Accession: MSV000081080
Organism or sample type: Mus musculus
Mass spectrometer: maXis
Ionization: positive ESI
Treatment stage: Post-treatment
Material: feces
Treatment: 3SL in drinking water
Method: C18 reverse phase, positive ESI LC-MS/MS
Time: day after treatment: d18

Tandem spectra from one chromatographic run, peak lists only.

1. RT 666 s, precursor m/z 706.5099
strong (>30%): 706.513 687.164 686.829
medium (5-30%): 687.496 505.356 380.258 438.307 687.834
weak (<5%): 702.836 115.080 467.320 409.284 686.488 702.518 687.272 447.309 674.470 342.234 496.348 679.494 408.271 409.781

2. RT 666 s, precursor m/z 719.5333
strong (>30%): 431.293 665.466 467.329 716.847 409.780 447.314 518.361 680.497 496.352 716.514 117.096 460.817 489.336 433.295 491.346 389.267 460.320 679.487 489.842 233.182 519.374 467.826

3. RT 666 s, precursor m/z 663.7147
strong (>30%): 663.717
medium (5-30%): 540.364 519.348 661.279 410.269 554.394 643.435 439.327 525.372 151.098 606.918 613.454 550.882 510.833 453.303 586.915 351.236 519.868 648.940 467.328

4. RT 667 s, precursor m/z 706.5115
strong (>30%): 706.511
medium (5-30%): 686.826 687.165
weak (<5%): 687.499 438.302 467.329 389.265 409.279 447.313 496.849 687.829 175.137 496.350 409.780 429.296 505.357 371.262 563.399 351.238 342.226 553.400 674.974

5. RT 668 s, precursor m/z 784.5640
strong (>30%): 784.564
medium (5-30%): 735.863 736.196 735.526
weak (<5%): 439.307 720.854 737.531 621.438 87.052 433.290 736.034 780.595 438.305 497.356 736.531 418.287 687.154 706.174 735.990 736.866 475.330 477.319

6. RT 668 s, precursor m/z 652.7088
strong (>30%): 652.708
medium (5-30%): 547.883 482.330 460.313 410.273 533.355
weak (<5%): 438.308 273.174 149.006 615.941 165.107 411.271 389.757 241.878 649.956 531.381 425.946 502.341 532.312 547.391 612.423 78.930

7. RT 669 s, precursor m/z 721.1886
strong (>30%): 721.189
weak (<5%): 460.318 438.306 389.266 380.263 431.297 431.803 447.312 549.380 679.487 491.336 607.425 402.276 489.340 429.297 563.400 409.282 375.252 547.380 371.255 402.774 433.294

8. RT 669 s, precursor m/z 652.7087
strong (>30%): 652.710
medium (5-30%): 99.085 540.864 511.869 649.011 511.350 598.920 534.884 504.338 137.119 368.923 511.930 319.178 409.777 497.837 562.384 366.244 373.285 425.295 496.358 523.696 577.427

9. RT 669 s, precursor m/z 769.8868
strong (>30%): 769.888
medium (5-30%): 721.190 721.522 720.851 721.852 706.511
weak (<5%): 722.188 409.283 175.138 754.534 706.177 475.828 388.255 750.877 359.227 533.372 722.528 331.224 419.283 753.528 767.236 504.345

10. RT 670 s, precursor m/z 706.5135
strong (>30%): 706.513
weak (<5%): 409.283 467.324 447.308 438.305 679.490 380.263 467.829 505.354 686.826 496.347 438.811 389.266 525.374 186.129 563.395 680.498 554.390 409.784 621.444 496.855 687.168

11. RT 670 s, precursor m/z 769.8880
strong (>30%): 769.890
medium (5-30%): 721.191 721.522 720.855
weak (<5%): 722.188 721.858 446.803 117.099 388.256 448.310 409.285 446.312 753.523 351.237 447.303 598.906 475.330 419.279 467.829 389.268 545.381 503.335

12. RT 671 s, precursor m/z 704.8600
strong (>30%): 447.308 380.262 389.265 438.303 679.486 496.347 409.287 467.327 621.444 525.373 505.354 496.853 438.807 701.839 351.240 409.782 622.447 702.175 564.402
medium (5-30%): 117.097 563.401 554.401

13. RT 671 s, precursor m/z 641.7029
strong (>30%): 641.703
medium (5-30%): 431.291 373.249 338.226 453.311 548.385 289.216 467.319 638.289 335.216 388.258 343.264 347.209 460.818 381.765 438.777 640.089 563.402 180.114 562.879 598.945 301.156

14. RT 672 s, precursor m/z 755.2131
strong (>30%): 755.211
medium (5-30%): 706.845 706.511 706.178 707.174 707.515 735.871 438.300 735.539
weak (<5%): 447.309 736.525 707.859 722.531 540.372 722.756 313.212 453.801 389.267 351.242 117.096 371.252 361.231

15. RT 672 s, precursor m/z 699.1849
strong (>30%): 438.305 409.282 380.261 467.329 438.804 525.872 496.349 505.353 233.183 447.311 554.395 117.097 525.371 554.897 389.266 496.849 467.829 563.404 583.915 313.214 322.217 175.143

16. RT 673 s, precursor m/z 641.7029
strong (>30%): 641.703
medium (5-30%): 639.456 89.065 175.141 409.781 512.847 165.110 438.815 592.394 339.221 426.283 523.351 583.160 638.209 387.244 596.957 519.352 461.324

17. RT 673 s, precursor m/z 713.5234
strong (>30%): 711.506 117.097 711.245 402.274 373.249 431.295 433.296 547.383 175.140 711.750 518.371 438.302 389.271 687.154 409.276 438.802 186.131 461.317 375.243 680.494 410.292 437.296

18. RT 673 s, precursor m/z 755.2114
strong (>30%): 755.210
medium (5-30%): 706.175 706.846 706.512 707.177
weak (<5%): 735.877 395.262 707.851 707.513 496.344 511.356 87.048 540.882 453.307 709.530 175.141 735.528 424.286 722.741 389.259 554.898 736.196

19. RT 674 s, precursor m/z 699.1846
strong (>30%): 438.306 409.283 447.312 467.324 380.261 505.353 467.829 438.802 496.350 380.761 525.880 563.396 621.446 679.491 389.266 583.418 351.237 439.306 117.096 448.320 497.850 175.139

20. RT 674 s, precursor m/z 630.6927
strong (>30%): 630.693
medium (5-30%): 489.357 460.336 221.010 577.919 439.806 551.386 519.261 554.121 367.234 446.149 463.669 365.141 158.981 184.987 376.260 395.753 497.336 419.275 388.776 431.288 503.336

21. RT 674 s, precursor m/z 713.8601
strong (>30%): 711.499 711.003 438.301 460.318 711.833 389.271 409.280 375.252 711.252 467.822 549.375 175.136 711.743 157.115 431.297 712.000 402.277 467.323 621.439 400.274 554.905 117.097

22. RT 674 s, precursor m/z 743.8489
strong (>30%): 721.188 721.524 720.855 721.858
medium (5-30%): 740.872 740.199 740.529 741.865 720.954 722.191 721.053 722.523 720.550 453.312 331.220 741.912 739.984 686.830 738.980 711.749 117.093 504.366

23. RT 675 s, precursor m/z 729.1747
strong (>30%): 706.512 706.177 706.843 707.182
medium (5-30%): 707.516 726.185 711.242 725.526 707.838
weak (<5%): 409.282 711.503 706.093 641.945 688.970 725.865 725.190 707.019

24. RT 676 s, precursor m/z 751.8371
strong (>30%): 706.174 706.512 706.846 707.179
medium (5-30%): 707.513 438.305 453.310 395.263 460.325 496.347 554.393 511.354 505.353 447.311 409.282 679.493 424.285 707.859 467.330 453.812 380.260 706.266

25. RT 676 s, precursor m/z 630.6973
strong (>30%): 630.694
medium (5-30%): 541.368 446.296 401.955 158.975 589.726 101.103 310.154 421.302 498.330 610.688 391.254 598.935 593.604 295.204 386.260 406.275 438.794 563.392 352.224 435.311 503.362

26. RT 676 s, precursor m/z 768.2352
strong (>30%): 721.528 721.186 720.849 679.487 504.348 721.854
medium (5-30%): 417.278 433.295 622.440 482.325 554.391 424.299 706.518 453.817 158.970 496.350 512.355 438.306 388.261 388.763 475.329 463.307

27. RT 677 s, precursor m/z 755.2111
strong (>30%): 755.212
medium (5-30%): 706.510 706.844 706.177
weak (<5%): 707.178 453.809 707.512 511.354 438.305 737.534 424.288 409.279 419.274 331.222 395.768 540.380 482.833 467.325 679.490 453.310 117.096 706.708

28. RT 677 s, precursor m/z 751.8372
strong (>30%): 706.174 706.513 706.845 707.179
medium (5-30%): 707.512 467.328 425.286 395.270 424.284 409.276 511.356 453.803 389.264 707.843 496.353 438.304 419.275 627.447 438.809 750.193 540.875 453.312

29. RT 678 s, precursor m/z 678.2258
strong (>30%): 678.226
medium (5-30%): 489.317 461.308 468.312 483.333 519.358 373.245 591.404 542.043 676.497 667.449 177.149 454.298 330.211 429.309 613.939 175.069 396.936 322.212 490.827 630.692 664.401

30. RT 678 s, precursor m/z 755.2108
strong (>30%): 755.212
medium (5-30%): 706.844 706.510
weak (<5%): 706.176 707.180 409.281 707.518 563.397 679.483 424.286 737.528 175.139 419.281 438.807 172.110 447.311 482.335 389.269 395.266 328.219 540.887 409.783

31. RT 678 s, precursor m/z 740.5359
strong (>30%): 740.536
medium (5-30%): 720.845 721.188
weak (<5%): 721.528 706.515 447.305 721.851 433.293 467.332 158.971 342.244 689.734 737.529 373.749 737.021 380.770 734.808 317.204 402.276 634.957 489.842 518.357

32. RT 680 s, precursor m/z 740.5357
strong (>30%): 740.536
weak (<5%): 720.860 409.279 447.311 460.322 431.298 351.236 737.519 344.236 409.779 467.832 163.004 496.851 381.266 364.253 736.775 379.243 389.264 518.367 429.299 373.245 467.334

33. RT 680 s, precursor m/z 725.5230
strong (>30%): 725.525 706.177 706.509
medium (5-30%): 706.843 721.850 721.522 722.184 707.174 722.516 722.262 707.511 117.099 351.234 371.255 496.854 496.350 689.484
weak (<5%): 583.917 186.132 713.436 525.369 389.270

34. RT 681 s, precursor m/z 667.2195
strong (>30%): 667.221
medium (5-30%): 630.444 476.319 646.810 496.352 663.456 496.846 526.381 243.159 374.231 425.437 649.715 144.082 575.394 629.818 415.273 584.631 221.005 459.163 403.262

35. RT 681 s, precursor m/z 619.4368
strong (>30%): 619.442 540.033 476.013 478.018 380.770
medium (5-30%): 267.946 617.452 571.851 606.421 615.053 288.163 432.354 490.341 456.006 565.938 409.284 108.090 350.994 417.800 441.792 331.235 617.180

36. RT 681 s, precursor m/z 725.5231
strong (>30%): 725.524 706.177
medium (5-30%): 706.844 706.509 721.843 707.178 447.305 722.515 351.239 722.181
weak (<5%): 621.436 438.305 409.285 583.408 679.481 689.482 445.289 496.350 706.935 563.386 410.275 496.857

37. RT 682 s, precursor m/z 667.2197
strong (>30%): 667.219
medium (5-30%): 401.934 606.917 569.410 664.464 158.969 662.921 541.372 475.823 665.681 338.211 555.883 562.382 665.452 469.301 655.586 528.859
weak (<5%): 442.051 431.284 563.467 652.799

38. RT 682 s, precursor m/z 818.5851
strong (>30%): 818.582
medium (5-30%): 706.512 770.217 706.855 769.865 706.183 740.557 769.550 433.288 548.877 224.813 740.859
weak (<5%): 707.244 641.456 714.982 755.552 797.083 336.209 496.866 518.361 814.579 444.982

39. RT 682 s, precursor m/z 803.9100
strong (>30%): 803.911
medium (5-30%): 755.210 754.876 755.540 755.884 740.197 410.282 740.844 598.443 351.243 756.211
weak (<5%): 475.328 642.445 652.472 740.534 565.377 245.164 799.088 295.210 627.933 706.169 755.626

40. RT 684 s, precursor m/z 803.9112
strong (>30%): 803.910
medium (5-30%): 755.208 755.543 755.879 754.869 756.536
weak (<5%): 526.365 781.567 219.144 798.622 710.503 352.231 458.318 702.498 389.278 726.524 756.216 799.015 802.216 736.436 223.150 490.336

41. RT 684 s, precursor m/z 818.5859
strong (>30%): 818.587
medium (5-30%): 706.167 706.510 755.208 740.202 740.526 725.836 725.511 389.266 233.185 754.872 770.888 197.122 612.418 504.349 151.091 438.295 519.354 705.866 548.882 707.182 769.891

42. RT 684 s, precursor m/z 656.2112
strong (>30%): 656.214
medium (5-30%): 642.448 511.349 653.195 321.206 652.944 619.444 328.937 478.989 528.027 367.935 165.105 301.190 446.821
weak (<5%): 197.125 562.390 647.467 295.200 599.432 584.410 653.786 652.256

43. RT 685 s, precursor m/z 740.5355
strong (>30%): 740.536
weak (<5%): 431.298 489.334 438.305 467.826 389.267 433.297 460.823 460.320 518.366 447.309 380.262 375.247 563.401 467.327 117.095 491.338 525.373 409.282 737.530 723.516 489.848

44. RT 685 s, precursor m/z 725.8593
strong (>30%): 725.860
weak (<5%): 706.177 447.308 706.513 438.304 706.845 467.325 409.285 389.265 496.354 525.875 186.129 439.310 380.260 175.136 525.369 621.440 707.186 554.388 583.412 409.782 467.828

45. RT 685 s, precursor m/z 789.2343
strong (>30%): 789.236
medium (5-30%): 740.533 740.199 740.872 741.201 741.534
weak (<5%): 563.404 417.273 723.515 725.522 351.234 505.355 741.862 714.994 737.014 475.321 533.370 475.829 787.482 770.202 735.240 229.162

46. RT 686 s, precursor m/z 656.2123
strong (>30%): 656.211
medium (5-30%): 133.091 460.310 648.762 598.423 424.284 321.204 653.704 569.405 626.614 359.245 446.317 620.451 445.294 366.232 542.057 151.083 431.296 458.307 634.181 468.825 554.916

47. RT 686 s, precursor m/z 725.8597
strong (>30%): 725.860
weak (<5%): 467.326 409.284 447.310 679.491 438.302 496.349 380.260 621.440 706.507 706.178 583.419 331.224 563.400 313.212 505.354 554.391 389.268 322.220 612.436 467.831 409.787

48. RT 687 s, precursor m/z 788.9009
strong (>30%): 788.902 740.534
medium (5-30%): 741.201 740.868 740.194 725.524 525.882 741.539
weak (<5%): 784.249 446.802 591.905 330.213 563.403 475.336 409.281 415.274 736.534 679.484 389.286 623.428 99.086 726.490

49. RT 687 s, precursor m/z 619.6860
strong (>30%): 540.032 619.692 344.248 331.968 393.989 558.043 496.875 221.006 407.153 572.250 461.306 541.020 604.430 125.990 313.081 490.325 265.046 380.264 476.014 228.005 354.998 532.380

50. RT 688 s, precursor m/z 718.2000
strong (>30%): 409.283 389.265 438.311 496.353 380.264 409.784 467.326 525.374 715.003 117.098 496.855 583.417 380.762 505.357 554.397 714.748 175.141 438.811 371.753 467.830 351.239 563.407

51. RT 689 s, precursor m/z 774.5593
strong (>30%): 774.564 726.191 725.862
medium (5-30%): 725.528 726.864 726.532 117.099
weak (<5%): 409.273 755.220 725.453 713.726 453.311 511.345 569.398 173.122 511.843 735.447 754.936 623.449 725.151 727.460 692.718

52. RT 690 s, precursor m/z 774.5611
strong (>30%): 774.561 725.863 726.195
medium (5-30%): 725.530 726.530 726.861 496.358 395.272 726.065 424.283
weak (<5%): 754.885 755.138 727.204 755.216 700.001 679.496 670.485 769.531 477.328 540.371 400.272 704.711

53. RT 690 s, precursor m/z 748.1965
strong (>30%): 725.526 725.862 726.195 726.530
medium (5-30%): 726.868 745.857 744.535 715.025 727.197 745.203
weak (<5%): 679.480 745.543 725.132 409.774 729.262 714.508 226.116 726.339 154.057 685.465 746.197 734.688

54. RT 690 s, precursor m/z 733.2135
strong (>30%): 438.307 489.344 431.297 731.181 179.127 634.451 525.375 409.282 518.365 380.264 517.344 431.800 496.848 467.335 410.289 730.233 175.142 402.274 375.248 232.749 439.132 467.831

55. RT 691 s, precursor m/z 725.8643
strong (>30%): 725.865
weak (<5%): 496.353 409.285 447.313 467.332 438.306 380.261 563.401 389.266 554.399 679.488 438.809 505.357 525.372 467.829 621.449 554.899 117.096 496.855 313.214 380.760 331.225

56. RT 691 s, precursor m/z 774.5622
strong (>30%): 774.564 725.861 726.198
medium (5-30%): 725.528 726.529 726.866 447.321 424.286
weak (<5%): 767.562 395.265 569.408 255.160 727.196 726.976 540.887 593.425 511.360 575.917 145.089 366.752 496.850 540.386

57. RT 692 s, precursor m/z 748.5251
strong (>30%): 725.862 725.526 726.199
medium (5-30%): 726.533 726.862 727.193 745.854 706.177 726.122 725.716
weak (<5%): 726.286 726.374 233.191 744.868 745.219 703.957

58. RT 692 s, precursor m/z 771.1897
strong (>30%): 725.863 725.529 726.201 726.527
medium (5-30%): 726.872 467.325 569.395 505.361 726.630 511.856 769.550 438.310 186.133 482.350 424.290 477.323 540.375 409.289 767.543 361.233 496.847 651.457

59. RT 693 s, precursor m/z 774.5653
strong (>30%): 774.565 725.862
medium (5-30%): 726.197 725.530 726.535 726.870
weak (<5%): 725.611 727.206 467.336 496.856 380.275 458.325 540.880 525.362 331.231 395.268 598.440 424.798 366.248 704.011 395.275 467.839

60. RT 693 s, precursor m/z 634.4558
strong (>30%): 634.450
medium (5-30%): 519.840 90.980 343.233 620.117 599.722 632.635 380.261 168.008 446.312 329.254 581.072 312.992 409.788 391.905 626.529 191.045 333.226 380.773 328.234 396.947 631.484

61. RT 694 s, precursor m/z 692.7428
strong (>30%): 692.743
medium (5-30%): 525.371 144.085 541.879 689.478 548.383 412.299 686.009 221.028 527.346 474.687 570.902 195.122 480.334 656.467 410.272 657.471 475.827 687.827 347.208 645.455 689.753

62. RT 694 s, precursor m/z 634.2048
strong (>30%): 634.203
medium (5-30%): 329.259 453.316 563.397 618.841 631.200 381.243 480.013 562.392 430.970 488.847 446.472 474.319 606.928 331.237 547.402 562.897 591.703 417.787 539.376 548.361 590.934

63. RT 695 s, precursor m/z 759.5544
strong (>30%): 759.555
medium (5-30%): 740.541 740.211 755.878 740.883 467.329 671.497 583.938 604.445 642.474 613.437 431.319 335.218 389.273 455.795 460.335 496.354 741.283
weak (<5%): 422.244 488.842 493.340 740.295
